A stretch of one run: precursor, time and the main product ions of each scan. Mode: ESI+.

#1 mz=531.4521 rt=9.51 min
154.097 38
158.966 69
203.148 62
207.096 71
207.132 46
208.109 37
226.959 49
290.825 31
293.860 39
295.946 60
296.870 34
453.775 29
465.782 36
466.546 34
473.397 34
474.409 29
487.812 40
529.373 100

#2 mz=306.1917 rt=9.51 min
90.981 46
134.903 47
139.989 82
143.982 51
158.961 31
164.082 93
165.092 100
171.982 74
173.972 39
200.061 43
212.079 33
240.897 44
245.884 31
249.002 36
265.092 44
274.005 46
283.043 52
304.310 55

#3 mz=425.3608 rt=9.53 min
90.977 18
107.968 18
158.966 14
162.915 13
184.888 17
190.906 15
195.968 12
236.912 10
256.814 16
257.033 10
257.097 13
378.824 11
380.924 18
385.255 17
401.256 14
402.156 11
422.439 10
425.360 100

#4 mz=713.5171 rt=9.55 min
171.141 6
177.117 7
216.901 7
249.165 6
250.183 8
250.862 7
255.109 6
265.167 7
283.274 6
284.813 7
320.053 6
371.811 9
601.856 7
632.328 6
632.808 6
710.577 9
711.465 7
713.516 100

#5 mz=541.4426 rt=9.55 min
90.975 8
158.961 8
190.900 10
206.895 21
208.892 10
242.848 8
306.900 11
312.867 10
330.862 9
331.810 8
336.932 10
342.781 8
387.749 10
465.765 9
526.361 9
538.426 9
539.708 9
541.443 100

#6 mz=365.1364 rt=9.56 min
85.101 20
184.889 9
198.862 17
226.943 14
234.090 12
252.869 29
252.995 23
276.066 21
298.867 20
320.907 16
322.176 12
363.134 9
363.172 16
363.236 21
365.137 100

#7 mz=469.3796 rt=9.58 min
107.966 56
148.930 40
178.116 51
184.886 58
210.020 47
210.911 50
259.907 55
303.078 48
304.044 56
328.818 44
329.219 42
416.795 73
423.125 52
427.348 47
451.960 44
467.328 40
467.545 54
469.382 100

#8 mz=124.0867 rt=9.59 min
92.092 1
124.088 100

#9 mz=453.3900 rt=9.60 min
104.022 15
133.085 18
158.967 20
168.040 16
184.894 18
210.926 18
216.924 28
226.951 20
272.993 23
284.817 33
293.935 16
299.245 17
335.121 17
336.130 15
407.341 16
413.274 21
435.366 22
453.391 100

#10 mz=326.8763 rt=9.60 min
90.976 100
115.110 35
116.973 35
158.962 39
168.040 28
174.880 37
222.873 37
233.904 34
235.894 28
238.877 50
243.884 25
244.878 37
263.888 27
264.077 24
279.900 31
281.897 28
286.286 32
325.277 27

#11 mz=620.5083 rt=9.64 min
199.171 11
200.174 4
227.202 100
228.203 19
229.203 4
255.233 13
256.238 3
603.477 3
620.509 52

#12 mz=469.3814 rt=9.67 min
107.964 21
160.912 25
180.872 27
184.887 29
190.905 23
266.025 41
283.906 27
287.175 27
299.864 36
302.822 28
336.826 22
366.772 21
379.316 28
426.798 35
466.499 21
467.532 25
467.558 24
469.386 100

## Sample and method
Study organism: Homo sapiens
MS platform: maXis
Sample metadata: method: UPLC-Q-TOF maXis positive mode; material: personal beauty product
Project: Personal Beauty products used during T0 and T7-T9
